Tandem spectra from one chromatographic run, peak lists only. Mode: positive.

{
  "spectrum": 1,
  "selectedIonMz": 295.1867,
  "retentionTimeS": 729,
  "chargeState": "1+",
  "msms": [[183.1578,526],[232.8890,999],[233.8779,62],[237.2227,41],[239.2191,43],[245.1730,56],[249.2332,72],[250.2050,44],[251.2543,142],[252.2836,49],[263.2533,271],[264.2890,72],[265.1078,120],[266.2331,40],[267.1852,58],[277.2643,368],[279.1780,67],[280.2537,94]]
}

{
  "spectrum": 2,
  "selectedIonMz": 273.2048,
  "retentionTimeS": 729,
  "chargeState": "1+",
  "msms": [[129.1727,71],[143.1042,759],[161.0885,999],[215.2691,48],[228.1886,40],[241.2521,179]]
}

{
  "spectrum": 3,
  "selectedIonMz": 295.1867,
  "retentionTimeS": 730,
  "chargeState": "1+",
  "msms": [[183.0711,266],[218.9907,53],[232.8920,999],[233.8843,72],[237.1523,42],[238.2228,63],[251.0892,105],[252.1122,42],[253.2784,45],[263.2479,189],[264.3139,114],[265.2175,116],[267.1828,42],[277.2787,219],[280.2422,62]]
}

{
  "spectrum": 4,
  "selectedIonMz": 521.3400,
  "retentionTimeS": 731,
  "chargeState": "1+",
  "msms": [[184.4972,999],[502.6301,921],[503.4987,684],[504.3230,48]]
}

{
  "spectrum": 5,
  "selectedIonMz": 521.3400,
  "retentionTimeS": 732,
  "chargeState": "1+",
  "msms": [[502.5272,999],[503.3632,924]]
}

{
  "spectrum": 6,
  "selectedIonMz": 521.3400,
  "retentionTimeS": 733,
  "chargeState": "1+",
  "msms": [[502.7224,999],[503.4759,284]]
}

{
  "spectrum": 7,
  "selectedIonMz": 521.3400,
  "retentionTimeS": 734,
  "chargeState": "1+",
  "msms": [[502.4465,999],[503.1365,832]]
}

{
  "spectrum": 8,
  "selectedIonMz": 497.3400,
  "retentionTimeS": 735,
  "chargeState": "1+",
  "msms": [[185.0789,153],[478.4078,999],[479.3705,659]]
}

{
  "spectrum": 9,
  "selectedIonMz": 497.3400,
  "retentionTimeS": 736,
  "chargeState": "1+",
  "msms": [[184.0723,999],[185.0540,177],[478.3719,516],[479.3621,646]]
}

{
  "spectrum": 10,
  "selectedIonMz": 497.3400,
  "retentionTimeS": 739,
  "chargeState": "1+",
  "msms": [[478.6733,999],[479.5416,609]]
}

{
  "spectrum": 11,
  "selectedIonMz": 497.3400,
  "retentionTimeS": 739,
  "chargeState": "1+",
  "msms": [[184.0979,999],[185.0716,83],[479.4086,746]]
}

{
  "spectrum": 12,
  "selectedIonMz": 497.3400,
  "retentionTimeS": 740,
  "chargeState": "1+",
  "msms": [[184.2161,999],[185.0612,51],[479.4042,456]]
}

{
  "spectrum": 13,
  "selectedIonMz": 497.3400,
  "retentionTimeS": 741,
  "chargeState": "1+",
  "msms": [[184.0995,931],[185.0755,76],[479.3642,999]]
}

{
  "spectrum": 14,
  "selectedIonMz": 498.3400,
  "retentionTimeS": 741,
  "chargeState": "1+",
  "msms": [[184.1012,377],[185.0741,146],[186.0630,59],[478.5385,50],[479.4052,999],[480.3333,727]]
}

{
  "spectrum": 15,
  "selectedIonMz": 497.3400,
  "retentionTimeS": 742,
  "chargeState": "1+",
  "msms": [[184.0898,999],[185.0866,78],[479.4182,871]]
}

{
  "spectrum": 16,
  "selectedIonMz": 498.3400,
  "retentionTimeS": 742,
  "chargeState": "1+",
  "msms": [[184.0413,359],[185.0676,145],[186.0683,66],[478.4058,42],[479.4089,999],[480.3499,876],[481.0603,46]]
}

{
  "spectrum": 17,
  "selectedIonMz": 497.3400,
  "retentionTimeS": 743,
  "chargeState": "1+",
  "msms": [[184.0658,221],[478.5613,999],[479.3494,251]]
}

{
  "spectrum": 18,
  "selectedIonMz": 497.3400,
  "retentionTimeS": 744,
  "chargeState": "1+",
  "msms": [[184.0788,492],[185.0499,70],[478.3815,999],[479.3634,884]]
}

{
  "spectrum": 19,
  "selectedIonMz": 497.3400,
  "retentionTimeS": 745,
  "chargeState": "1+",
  "msms": [[184.0764,508],[185.0426,63],[478.3813,999],[479.3448,767]]
}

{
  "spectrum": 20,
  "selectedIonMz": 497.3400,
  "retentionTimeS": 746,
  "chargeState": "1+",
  "msms": [[184.0703,457],[185.0407,52],[478.3657,999],[479.3244,649]]
}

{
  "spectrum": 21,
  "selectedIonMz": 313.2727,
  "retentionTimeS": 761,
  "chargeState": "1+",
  "msms": [[95.1169,366],[103.1139,51],[111.1440,76],[123.1339,247],[137.1712,152],[151.1393,89],[165.1843,77],[221.2644,89],[239.2683,418],[257.2807,999],[269.2294,46]]
}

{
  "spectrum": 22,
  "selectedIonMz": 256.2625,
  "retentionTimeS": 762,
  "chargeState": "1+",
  "msms": [[74.1040,51],[88.1239,999],[97.1324,107],[116.1514,487],[135.1357,52],[144.1802,189],[158.1867,157],[172.1569,162],[186.1460,191],[200.2279,130],[213.2036,48],[214.2300,107],[225.2296,46],[226.1978,69],[227.0889,45],[241.2290,59]]
}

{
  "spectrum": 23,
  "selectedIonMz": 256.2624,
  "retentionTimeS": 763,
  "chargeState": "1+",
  "msms": [[88.1203,999],[97.1128,85],[100.1089,73],[102.1400,972],[111.0894,74],[116.1316,432],[130.1581,218],[144.1555,140],[158.1698,154],[172.1953,177],[200.1870,112],[213.1698,45],[214.2245,117],[225.1883,48],[226.2443,77],[241.2759,59]]
}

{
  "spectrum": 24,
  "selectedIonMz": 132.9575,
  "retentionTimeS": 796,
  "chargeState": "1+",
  "msms": [[86.8925,69],[88.9740,999],[101.0186,859],[105.1311,105]]
}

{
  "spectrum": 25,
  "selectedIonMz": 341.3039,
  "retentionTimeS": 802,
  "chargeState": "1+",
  "msms": [[109.1403,253],[123.1209,228],[137.1273,150],[151.1766,67],[165.1703,45],[201.1861,43],[215.2062,45],[249.2976,104],[285.3572,999],[285.9749,42],[309.3561,112]]
}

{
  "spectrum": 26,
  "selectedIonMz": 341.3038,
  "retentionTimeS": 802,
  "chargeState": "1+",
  "msms": [[137.1606,136],[151.1870,81],[201.2097,45],[215.2594,46],[285.3585,999],[285.9693,42],[309.3837,95]]
}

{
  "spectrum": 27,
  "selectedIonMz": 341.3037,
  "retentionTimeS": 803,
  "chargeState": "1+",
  "msms": [[103.1295,119],[121.1409,108],[123.1492,999],[125.1311,182],[127.1675,47],[131.1724,52],[137.1758,604],[139.1511,113],[149.1581,85],[159.1765,112],[165.2002,180],[173.1872,148],[177.2030,66],[179.1656,169],[181.1985,49],[187.1630,194],[191.2296,72],[195.2201,61],[207.2461,53],[215.2621,193],[229.2473,158],[265.3315,110],[277.3168,167],[285.9743,188],[295.2857,105],[297.2373,45],[298.3344,66],[309.3408,406],[323.3098,148]]
}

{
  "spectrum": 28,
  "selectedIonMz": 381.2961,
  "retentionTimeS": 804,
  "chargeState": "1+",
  "msms": [[167.2118,83],[175.1256,87],[181.2077,112],[184.0632,100],[190.1355,75],[209.0634,99],[210.0594,229],[211.1308,167],[227.2419,84],[251.0820,91],[255.3138,73],[269.1869,85],[280.1674,92],[291.2199,110],[293.0782,191],[295.2748,92],[309.3587,90],[311.1827,85],[320.1400,108],[321.3972,189],[322.6880,112],[325.2637,440],[335.1714,323],[336.2688,999],[337.2360,230],[338.0106,161],[340.1801,83],[345.3590,173],[349.2599,907],[350.0516,97],[351.3029,85],[355.0836,86],[362.7187,142],[364.3895,81],[366.1849,86],[379.2748,141]]
}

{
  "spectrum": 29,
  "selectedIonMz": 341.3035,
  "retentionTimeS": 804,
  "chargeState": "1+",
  "msms": [[113.1517,75],[117.1554,118],[121.1246,102],[123.1595,999],[137.1702,688],[139.1300,116],[149.1925,102],[151.1880,359],[153.1535,126],[165.1899,204],[167.2059,90],[173.1868,101],[177.1952,76],[179.1889,166],[181.1887,49],[187.1703,161],[193.2103,150],[215.2559,212],[229.2337,151],[243.2566,81],[277.3094,126],[295.2549,69],[296.2879,42],[298.2468,54],[309.3797,333],[341.3034,53]]
}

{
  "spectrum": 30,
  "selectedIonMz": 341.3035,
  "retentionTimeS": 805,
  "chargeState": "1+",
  "msms": [[109.1282,251],[111.1371,159],[123.0985,235],[137.1357,144],[151.1961,67],[249.2875,106],[267.2939,252],[285.3444,999],[309.2045,82]]
}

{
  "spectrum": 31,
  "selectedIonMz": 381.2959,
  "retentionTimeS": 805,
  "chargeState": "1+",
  "msms": [[167.0587,108],[189.2085,87],[210.1698,440],[211.0616,92],[213.1894,126],[267.2040,77],[269.1891,319],[271.2365,93],[279.2378,331],[280.2421,174],[283.3256,470],[291.2189,124],[293.1633,92],[297.2533,118],[305.3000,126],[309.3584,103],[320.1728,223],[321.2795,468],[322.3286,360],[323.3667,86],[324.3820,148],[325.0971,165],[335.2833,701],[336.3097,491],[337.2910,400],[338.3526,235],[339.9009,123],[345.2995,346],[348.4093,141],[349.3141,999],[351.2232,155],[353.2446,76],[361.2582,90],[363.4070,835],[364.3521,472],[365.3120,117]]
}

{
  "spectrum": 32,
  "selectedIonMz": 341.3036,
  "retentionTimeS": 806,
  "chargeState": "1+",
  "msms": [[109.1454,232],[123.1507,195],[137.1185,128],[151.1663,66],[165.1730,41],[215.2118,44],[267.3033,255],[285.3504,999],[309.3161,71]]
}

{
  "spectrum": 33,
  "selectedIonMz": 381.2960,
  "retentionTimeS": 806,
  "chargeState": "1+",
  "msms": [[135.1353,71],[167.1190,146],[173.1241,140],[176.0124,79],[181.0278,91],[195.0159,86],[210.0638,243],[217.1931,109],[223.2651,87],[255.2956,142],[268.2451,90],[269.1360,378],[283.2867,275],[291.1515,122],[293.2325,235],[305.2401,150],[308.3589,74],[313.2483,88],[321.3019,728],[321.9743,135],[323.2477,94],[324.2315,210],[325.3030,203],[335.3473,709],[336.3248,612],[337.3557,292],[338.4202,184],[339.3393,79],[345.4005,217],[348.3248,259],[349.2823,999],[350.1149,138],[361.3783,72],[363.3012,828],[364.4026,137],[366.6983,128]]
}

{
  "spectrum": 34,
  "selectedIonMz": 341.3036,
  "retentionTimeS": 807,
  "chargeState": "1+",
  "msms": [[123.1503,197],[137.1372,123],[151.1761,68],[165.1948,41],[215.2195,48],[249.3038,77],[267.2879,231],[285.3428,999],[309.3777,82]]
}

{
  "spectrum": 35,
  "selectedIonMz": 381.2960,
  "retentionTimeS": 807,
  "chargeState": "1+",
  "msms": [[167.1133,110],[203.1991,126],[209.2540,189],[210.0930,230],[211.0213,151],[213.2016,71],[237.2181,58],[267.3029,79],[269.1993,177],[279.2849,79],[283.3198,127],[291.1936,72],[292.1674,96],[293.3059,194],[295.6846,133],[297.3589,91],[304.3794,67],[321.3563,999],[323.1873,209],[324.2265,110],[325.1478,241],[330.7520,58],[331.6611,62],[335.3058,384],[336.3088,483],[337.2965,196],[345.2729,150],[349.2932,859],[350.3843,246],[351.3206,74],[353.2586,104],[354.2005,57],[363.4208,757],[365.8563,192],[367.4465,69],[376.4032,60]]
}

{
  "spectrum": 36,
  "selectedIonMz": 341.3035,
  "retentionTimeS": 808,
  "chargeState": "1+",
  "msms": [[109.1293,250],[111.1517,155],[123.1422,211],[125.1144,40],[137.1431,130],[151.1750,61],[187.1316,45],[267.3243,278],[285.3451,999],[309.3731,85],[323.3727,51]]
}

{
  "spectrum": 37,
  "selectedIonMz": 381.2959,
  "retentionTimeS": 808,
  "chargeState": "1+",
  "msms": [[173.2165,89],[177.0706,83],[189.2382,145],[199.1999,83],[210.1035,410],[211.1814,135],[241.2895,115],[251.2101,78],[269.1042,219],[280.2634,198],[283.2788,272],[285.3312,64],[289.6943,74],[291.2341,157],[293.2290,161],[299.2166,87],[309.3409,147],[311.2429,95],[321.2911,849],[322.2480,68],[324.3209,77],[325.0786,204],[335.3419,380],[336.3496,576],[338.3954,82],[339.3579,70],[345.2824,498],[348.2582,100],[349.3646,629],[350.1501,146],[351.1280,189],[362.2791,97],[363.4231,999],[366.3434,76],[372.3224,183],[375.2128,71]]
}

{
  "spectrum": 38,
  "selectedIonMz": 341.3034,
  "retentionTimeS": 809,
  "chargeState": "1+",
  "msms": [[123.1547,218],[137.1405,132],[151.1926,53],[165.1870,55],[187.1333,41],[201.1826,48],[215.2361,53],[285.3387,999],[309.3145,74]]
}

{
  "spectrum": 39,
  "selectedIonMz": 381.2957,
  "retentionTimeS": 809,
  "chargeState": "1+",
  "msms": [[167.0655,110],[189.1181,98],[199.1359,100],[210.0551,301],[227.2237,90],[229.2210,70],[231.1433,81],[247.2540,70],[249.0875,69],[255.2000,329],[269.1096,122],[271.2450,87],[280.2928,298],[283.3105,404],[291.1837,149],[293.2345,77],[307.3753,84],[311.2049,98],[321.2642,854],[323.2885,157],[325.2438,466],[326.7035,87],[335.1832,618],[336.2773,420],[337.2068,71],[339.2558,120],[345.2441,369],[348.6510,275],[349.2627,999],[350.1311,163],[351.1253,196],[353.3815,220],[363.2958,849],[364.3686,198],[365.2669,125],[377.4205,137]]
}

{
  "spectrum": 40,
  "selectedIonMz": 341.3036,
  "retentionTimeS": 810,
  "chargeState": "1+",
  "msms": [[113.1162,63],[123.1632,999],[125.1691,263],[135.1345,108],[137.1673,692],[139.1721,118],[145.1793,41],[149.1772,149],[151.1744,359],[153.1649,77],[159.1638,64],[163.2031,120],[165.1723,228],[167.1553,93],[171.1615,42],[173.0820,98],[179.1876,132],[187.1974,198],[191.2365,58],[193.1837,121],[195.1885,45],[201.1964,181],[207.1144,67],[215.2588,260],[229.2225,131],[243.2433,106],[285.9918,123],[298.2925,49],[309.3538,437],[323.3793,197]]
}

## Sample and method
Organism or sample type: Homo sapiens
MS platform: LTQ Orbitrap Velos (Thermo Scientific)
Material: maternal plasma
Title: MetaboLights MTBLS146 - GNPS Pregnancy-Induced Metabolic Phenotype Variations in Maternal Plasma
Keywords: Homo sapiens
Accession: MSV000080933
